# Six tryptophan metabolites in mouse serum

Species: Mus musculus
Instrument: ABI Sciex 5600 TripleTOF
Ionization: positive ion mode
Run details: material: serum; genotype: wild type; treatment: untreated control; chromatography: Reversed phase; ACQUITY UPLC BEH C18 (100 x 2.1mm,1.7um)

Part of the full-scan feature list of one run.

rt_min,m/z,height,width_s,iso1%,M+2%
2.85,302.1347,1.3e3,10,14,-
2.85,278.5718,5.0e2,52,-,-
2.85,240.1206,4.0e2,14,-,-
2.85,189.0066,3.3e2,12,-,-
2.85,262.0144,2.9e2,14,-,-
2.89,614.1603,1.0e3,12,-,-
2.89,299.1461,6.6e2,26,-,-
2.89,326.5895,6.2e2,7,-,-
2.89,591.3693,4.8e2,19,-,-
2.89,387.1996,4.1e2,24,-,-
2.89,396.2658,3.7e2,24,-,-
2.89,820.8682,3.5e2,17,63,-
2.89,212.0518,2.9e2,29,-,-
2.89,538.1274,2.9e2,14,-,-
2.89,182.9845,2.6e2,19,-,-
2.89,244.1279,2.1e2,12,-,-
2.89,437.2761,2.1e2,21,-,-
2.93,328.0884,1.4e3,10,-,-
2.93,144.0654,4.5e2,17,-,-
2.93,245.0986,3.8e2,24,-,-
2.93,301.1404,3.1e2,10,-,-
2.93,448.2971,2.7e2,17,-,-
2.93,233.9803,2.7e2,17,-,-
2.93,473.2715,2.5e2,17,-,-
2.93,275.5669,2.2e2,31,-,-
2.93,126.9678,2.0e2,33,-,-
2.93,205.0560,1.5e2,21,-,-
2.97,413.1227,9.8e2,12,-,-
2.97,285.1541,9.6e2,10,-,-
2.97,297.1048,5.7e2,12,-,-
2.97,385.2198,2.6e2,52,-,-
3.01,301.1616,1.2e3,36,-,-
3.01,217.1169,8.5e2,12,-,-
3.01,201.0738,6.2e2,12,-,-
3.01,401.2134,5.4e2,21,-,-
3.01,329.1579,5.4e2,31,-,-
3.01,286.1355,3.5e2,31,-,-
3.01,279.1778,2.8e2,14,-,-
3.01,503.3174,2.7e2,24,-,-
3.01,133.9262,2.6e2,36,-,-
3.01,503.2853,2.0e2,26,-,-
3.05,343.1717,9.3e2,29,-,-
3.05,140.0672,6.7e2,12,-,-
3.05,227.0886,5.3e2,52,-,-
3.05,512.3506,5.2e2,17,-,-
3.05,539.3465,4.3e2,19,-,-
3.05,459.2601,4.1e2,14,-,-
3.05,211.0564,3.6e2,21,-,-
3.05,699.4881,3.5e2,26,-,-
3.05,171.0627,3.2e2,14,-,-
3.05,390.2540,2.9e2,29,-,-
3.05,310.2295,2.2e2,29,-,-
3.09,190.9314,3.5e2,14,-,-
3.09,432.2616,2.0e2,12,-,-
3.13,467.3208,7.7e2,45,-,-
3.13,454.3027,4.2e2,17,-,-
3.17,189.0721,5.5e2,12,-,-
3.17,597.3887,4.3e2,36,-,-
3.17,161.9704,2.6e2,17,-,-
3.21,483.3555,1.4e3,12,-,-
3.21,453.3055,1.2e3,17,-,-
3.21,97.9683,1.2e3,19,-,-
3.21,542.3996,1.0e3,17,-,-
3.21,53.0138,9.2e2,12,-,-
3.21,429.2446,6.0e2,17,-,-
3.21,159.9630,5.6e2,19,-,-
3.21,89.9391,5.5e2,24,-,-
3.21,611.3994,5.4e2,24,-,-
3.21,61.0072,3.4e2,21,-,-
3.21,412.2897,3.0e2,29,-,-
3.21,154.9660,2.7e2,29,-,-
3.25,130.9659,1.8e3,325,-,-
3.25,357.1878,6.2e2,19,-,-
3.25,143.9582,6.1e2,64,-,-
3.25,374.2246,5.4e2,33,-,-
3.25,669.4431,4.6e2,14,-,-
3.25,84.9591,4.3e2,26,-,-
3.25,68.9936,4.3e2,31,-,-
3.25,269.1354,4.0e2,48,-,-
3.25,506.3358,3.4e2,14,-,-
3.25,142.9597,3.3e2,29,-,-
3.25,81.9366,3.0e2,21,-,-
3.29,350.1212,5.0e2,7,-,-
3.33,172.0963,4.9e2,17,-,-
3.33,148.9333,8.2e1,12,-,-
3.37,401.2189,4.4e2,17,-,-
3.37,279.0900,2.3e2,24,-,-
3.37,360.2064,2.2e2,31,-,-
3.37,355.0724,1.9e2,29,-,-
3.37,371.6070,1.8e2,12,-,-
3.37,140.9952,1.7e2,24,-,-
3.37,500.3763,1.4e2,12,-,-
3.37,140.9602,1.2e2,29,-,-
3.41,146.0806,7.5e2,10,-,-
3.41,190.0445,5.5e2,10,-,-
3.41,553.3578,4.1e2,21,-,-
3.41,473.2704,3.8e2,14,-,-
3.41,410.2828,3.3e2,12,-,-
3.41,605.3840,3.1e2,14,-,-
3.41,352.2336,3.0e2,14,-,-
